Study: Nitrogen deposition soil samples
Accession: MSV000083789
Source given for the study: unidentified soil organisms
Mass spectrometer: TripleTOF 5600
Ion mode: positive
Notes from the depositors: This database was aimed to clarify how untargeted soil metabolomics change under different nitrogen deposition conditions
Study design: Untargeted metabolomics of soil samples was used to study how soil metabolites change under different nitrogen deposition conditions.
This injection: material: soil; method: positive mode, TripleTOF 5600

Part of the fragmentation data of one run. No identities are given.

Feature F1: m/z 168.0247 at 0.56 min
+++ (over 33%): [68.984	83.036	85.972]
++ (8 to 33%): [110.010	113.978	126.997	127.023]
+ (up to 8%): [66.022	81.019	83.982	84.961	99.030	103.984]

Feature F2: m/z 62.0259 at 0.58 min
+++ (over 33%): [49.989]
++ (8 to 33%): [40.989	42.036	50.990]
+ (up to 8%): [42.044	55.513]

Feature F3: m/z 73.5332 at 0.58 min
+++ (over 33%): [49.989]
++ (8 to 33%): [50.989	56.963]
+ (up to 8%): [40.020	40.989	56.967]

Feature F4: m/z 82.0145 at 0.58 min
+++ (over 33%): [40.991	49.990]
++ (8 to 33%): [42.039	53.022	67.025	82.016]
+ (up to 8%): [41.029	53.037	62.026	78.042]

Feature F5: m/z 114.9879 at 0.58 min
+++ (over 33%): [68.983]
++ (8 to 33%): [56.967	84.956]

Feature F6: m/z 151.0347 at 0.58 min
+++ (over 33%): [68.984]
++ (8 to 33%): [66.021	86.993	110.009]
+ (up to 8%): [82.017	114.989]

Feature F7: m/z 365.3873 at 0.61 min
+++ (over 33%): [140.919	214.917]
++ (8 to 33%): [158.928	170.926	344.876	344.892]
+ (up to 8%): [84.957	96.932]

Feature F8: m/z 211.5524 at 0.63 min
+++ (over 33%): [98.976	110.976]
++ (8 to 33%): [56.968	68.967	69.035	73.030	85.030	97.028	158.998	170.993	182.996	201.007]
+ (up to 8%): [43.021	55.018	68.986	71.956	80.004	82.984	82.998	84.962	98.003	109.030	123.025	124.991	126.973	140.986	185.021	200.996]

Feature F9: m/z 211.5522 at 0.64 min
+++ (over 33%): [98.976]
++ (8 to 33%): [56.967	68.967	69.035	71.953	73.030	85.031	97.028	110.975	124.990	143.014	158.996	170.997	182.995]
+ (up to 8%): [45.034	57.036	61.030	81.036	82.983	84.961	94.980	97.968	110.013	112.990	126.968	127.039	152.984	201.005]

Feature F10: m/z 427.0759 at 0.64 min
+++ (over 33%): [98.974	182.995	201.005	243.017	261.027	321.051	381.074	427.074]
++ (8 to 33%): [110.976	140.985	143.001	158.996	170.995]
+ (up to 8%): [94.983	124.992	144.979	205.004	219.010	231.016	265.018	279.037	307.038	399.076	399.100]

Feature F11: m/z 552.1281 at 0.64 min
+++ (over 33%): [180.002	201.006	240.018	291.037	321.047	381.070]
++ (8 to 33%): [98.977	134.986	149.991	158.996	170.994	189.006	210.010	231.018	249.027	258.032	270.031	276.033	279.037	281.070	362.095	492.103	511.033]
+ (up to 8%): [125.006	195.005	210.028	219.021	300.038]

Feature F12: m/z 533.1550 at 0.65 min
+++ (over 33%): [362.096]
++ (8 to 33%): [182.033	191.038	219.018	261.028	272.064	281.070	381.074]
+ (up to 8%): [73.030	85.029	97.028	127.041	143.018	145.049	146.022	158.995	161.028	170.997	182.998	200.042	201.009	231.016	243.017	263.060	279.039	321.049	382.075	533.150]

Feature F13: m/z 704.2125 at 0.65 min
+++ (over 33%): [362.097	533.151]
++ (8 to 33%): [182.034	191.037	272.063	281.070	381.063]
+ (up to 8%): [145.049	200.043	219.015	243.015	261.027	263.063	279.031	321.051	441.072	441.092	533.655]

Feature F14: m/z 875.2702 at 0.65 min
+++ (over 33%): [362.097	533.151]
++ (8 to 33%): [281.072	365.098	533.654	704.196	704.223]
+ (up to 8%): [203.049	362.120	441.093	443.115	454.128	875.272]

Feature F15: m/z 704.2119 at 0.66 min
+++ (over 33%): [362.096	533.151]
++ (8 to 33%): [272.065	281.069	381.069]
+ (up to 8%): [145.048	163.059	182.034	191.038	282.046	321.049	360.156	441.096	533.646]

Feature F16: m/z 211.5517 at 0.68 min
+++ (over 33%): [98.976]
++ (8 to 33%): [68.967	73.029	97.030	110.975	158.996	170.994]
+ (up to 8%): [45.038	53.040	56.967	57.036	61.031	69.035	71.953	79.999	81.035	82.982	84.960	85.029	87.048	101.007	110.011	124.992	127.039	140.989	143.017	182.996	201.008]

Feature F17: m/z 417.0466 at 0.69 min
+++ (over 33%): [98.976	158.994	170.993	182.997	201.005	243.016	261.029	381.071]
++ (8 to 33%): [140.984	142.999	152.985	321.052]
+ (up to 8%): [110.974	124.989	134.984	279.031]

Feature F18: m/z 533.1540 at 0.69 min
+++ (over 33%): [272.065	281.071	362.094	381.071]
++ (8 to 33%): [158.997	182.034	191.036	231.018	243.020	261.030	515.109]
+ (up to 8%): [69.034	85.029	97.028	98.972	127.037	143.017	144.062	145.044	146.021	200.044	219.026	279.032	321.057	441.084	441.104]

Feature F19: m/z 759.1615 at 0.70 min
+++ (over 33%): [381.071	417.045	723.184	759.164]
++ (8 to 33%): [243.020	261.028	321.046	441.088	603.157]
+ (up to 8%): [182.998	201.005	231.027	365.114	442.099]

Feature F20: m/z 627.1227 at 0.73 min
+++ (over 33%): [285.003	627.125]
++ (8 to 33%): [163.058	282.026	342.048	564.102]
+ (up to 8%): [106.049	243.008	444.058	564.127]

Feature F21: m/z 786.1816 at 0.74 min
+++ (over 33%): [444.067]
++ (8 to 33%): [261.031	381.066	723.203]
+ (up to 8%): [163.065	243.014	282.007	321.043	603.128	723.174	750.109]

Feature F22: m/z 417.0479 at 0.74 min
+++ (over 33%): [98.976	110.973	158.999	170.996	182.995	201.009	243.016	261.029	321.049]
++ (8 to 33%): [140.988	143.000	261.021	381.054	381.072	381.084]
+ (up to 8%): [96.995]

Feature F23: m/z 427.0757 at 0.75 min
+++ (over 33%): [182.996	243.021	261.026]
++ (8 to 33%): [98.979	201.006	279.034	321.049	321.062	381.062	427.079]
+ (up to 8%): [110.972	110.981	213.003	381.089]

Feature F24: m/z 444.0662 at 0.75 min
+++ (over 33%): [261.028	444.068]
++ (8 to 33%): [98.975	158.997	170.996	182.994	243.020	282.015	381.071]
+ (up to 8%): [124.989	143.003	201.003	201.009	321.042	321.062]

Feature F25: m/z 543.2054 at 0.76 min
+++ (over 33%): [184.064]
++ (8 to 33%): [201.086	365.118]
+ (up to 8%): [104.107]

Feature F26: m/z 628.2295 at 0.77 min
+++ (over 33%): [145.051	163.060	360.155]
++ (8 to 33%): [85.030	180.088	286.111	325.099	325.117]
+ (up to 8%): [97.029	286.123	289.096]

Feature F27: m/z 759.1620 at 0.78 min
+++ (over 33%): [381.075	441.092	723.178	759.157]
++ (8 to 33%): [243.012	261.029	321.053	365.105	417.054]
+ (up to 8%): [145.043	201.009	417.029	453.083	723.238]

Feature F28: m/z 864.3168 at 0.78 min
+++ (over 33%): [325.111	522.201]
++ (8 to 33%): [145.048	163.059	204.094	261.028	289.091	505.147	505.166]
+ (up to 8%): [204.079	343.129	365.101]

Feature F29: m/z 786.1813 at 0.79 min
+++ (over 33%): [444.067	786.176]
++ (8 to 33%): [381.082]
+ (up to 8%): [243.016	261.027	282.002	321.044	723.171	723.189	723.209]

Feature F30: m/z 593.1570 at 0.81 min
+++ (over 33%): [221.089	267.000	355.067	365.108	479.027]
++ (8 to 33%): [73.048	81.037	106.048	127.042	168.064	281.053	365.127	398.941	479.060	512.063]
+ (up to 8%): [204.083	316.981	372.060]

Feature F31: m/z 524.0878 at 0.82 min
+++ (over 33%): [444.064]
++ (8 to 33%): [171.001	261.022	321.058	381.066]
+ (up to 8%): [85.028	97.030	98.977	145.045	158.993	163.055	164.065	165.068	182.999	201.006	201.018	243.007	261.037	282.013	325.119	326.117	353.108	365.095	444.105]

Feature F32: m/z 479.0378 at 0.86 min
+++ (over 33%): [256.971	316.982	479.038]
++ (8 to 33%): [170.996	196.946]
+ (up to 8%): [98.975	127.036]

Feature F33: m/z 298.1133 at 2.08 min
+++ (over 33%): [136.061	194.065	282.063	298.114]
++ (8 to 33%): [149.051	164.056	177.041	177.054	208.082	224.078	249.992	280.098	282.047]
+ (up to 8%): [46.072	87.042]

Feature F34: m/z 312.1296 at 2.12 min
+++ (over 33%): [163.064	166.077	208.083	280.104	312.129]
++ (8 to 33%): [122.036	149.043	178.072	180.087	191.051	222.096	297.101]
+ (up to 8%): [83.050	207.073	210.096	234.105]

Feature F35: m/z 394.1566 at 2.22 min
+++ (over 33%): [294.092	394.156]
++ (8 to 33%): [238.072	266.061	278.063	358.112]
+ (up to 8%): [84.964	115.078	122.057	150.059	151.038	178.055	179.032	192.070	196.059	228.070	244.229	260.056	260.100	260.109	276.070	298.085	306.096	316.106	318.095	325.134	365.132	377.139]

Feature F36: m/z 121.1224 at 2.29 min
+++ (over 33%): [41.042	43.057]
++ (8 to 33%): [77.039]
+ (up to 8%): [51.024	53.002]

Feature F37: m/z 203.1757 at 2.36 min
+++ (over 33%): [46.067	84.961	101.952]
++ (8 to 33%): [43.058	77.042	95.084	139.005	153.015	155.996]
+ (up to 8%): [71.949	79.055	100.934	141.088]

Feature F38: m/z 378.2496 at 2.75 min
+++ (over 33%): [378.254]
++ (8 to 33%): [45.037	73.029	190.108]
+ (up to 8%): [306.225]

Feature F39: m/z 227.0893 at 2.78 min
+++ (over 33%): [84.960]
++ (8 to 33%): [40.972	43.058	67.061	77.037	91.057	105.074	112.921	115.056	121.103	123.082	125.987	149.096	183.092	209.064]
+ (up to 8%): [41.043	69.075	97.098	116.929]

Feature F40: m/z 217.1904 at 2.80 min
+++ (over 33%): [46.068]
++ (8 to 33%): [55.057	67.054	69.073	83.050	84.964	89.061	109.098	111.043	155.068	155.105	173.083]
+ (up to 8%): [41.043	45.037	71.957	73.067	74.933	81.072	83.091	85.103	91.051	95.084	99.047	111.115	127.074	130.066	137.095	139.075]

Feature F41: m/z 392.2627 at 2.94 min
+++ (over 33%): [87.045	392.265]
++ (8 to 33%): [306.226]
+ (up to 8%): [43.019	58.068	149.022	150.027]

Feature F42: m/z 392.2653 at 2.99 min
+++ (over 33%): [87.045	392.263]
++ (8 to 33%): [306.229]
+ (up to 8%): [43.020	58.071	149.022	150.026	357.065]

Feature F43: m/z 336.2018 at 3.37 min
+++ (over 33%): [46.069]
++ (8 to 33%): [80.050	84.960	95.049	101.062	189.114]
+ (up to 8%): [111.042	158.926]

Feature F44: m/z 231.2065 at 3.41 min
+++ (over 33%): [46.068]
++ (8 to 33%): [67.054	79.056	81.070	84.959	84.966	91.058	123.122	151.109	160.053	169.123	186.153]
+ (up to 8%): [68.986	71.049	72.941	83.088	101.948	115.059	128.071	157.097	165.065]

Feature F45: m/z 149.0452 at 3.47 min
+++ (over 33%): [115.003	133.013]
++ (8 to 33%): [65.041	73.048	75.027	93.035	121.029]
+ (up to 8%): [43.003	44.982	45.019	46.997	61.012	71.033	74.020	77.041	102.967	104.983	149.045]

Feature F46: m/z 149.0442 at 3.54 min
+++ (over 33%): [75.026	115.002	133.012]
++ (8 to 33%): [45.019	46.998	61.013	65.038	73.048	104.985]
+ (up to 8%): [43.001	43.006	44.983	47.005	71.032	77.039	102.972]

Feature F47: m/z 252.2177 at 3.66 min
+++ (over 33%): [46.068]
++ (8 to 33%): [45.037	207.159]
+ (up to 8%): [89.062]

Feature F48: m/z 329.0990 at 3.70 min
+++ (over 33%): [98.984]
++ (8 to 33%): [227.066]
+ (up to 8%): [314.043]

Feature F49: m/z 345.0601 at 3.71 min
+++ (over 33%): [313.038	314.042	330.044]
++ (8 to 33%): [183.051	270.005	287.017	302.048	315.003	315.018	330.031]
+ (up to 8%): [231.024	285.052	312.027]

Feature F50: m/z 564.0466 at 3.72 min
+++ (over 33%): [367.989	383.009	462.968]
++ (8 to 33%): [274.174	368.986	369.002	373.002	385.995	386.999	399.003	414.996	415.013	462.997	480.959]
+ (up to 8%): [46.068	133.084	273.175	324.959	352.966	367.965	369.998	401.009	401.034	417.958	418.952	429.173]

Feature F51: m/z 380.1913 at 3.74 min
+++ (over 33%): [69.036	87.045]
++ (8 to 33%): [155.062	259.120	277.130]
+ (up to 8%): [45.035	57.035	87.065	173.085]
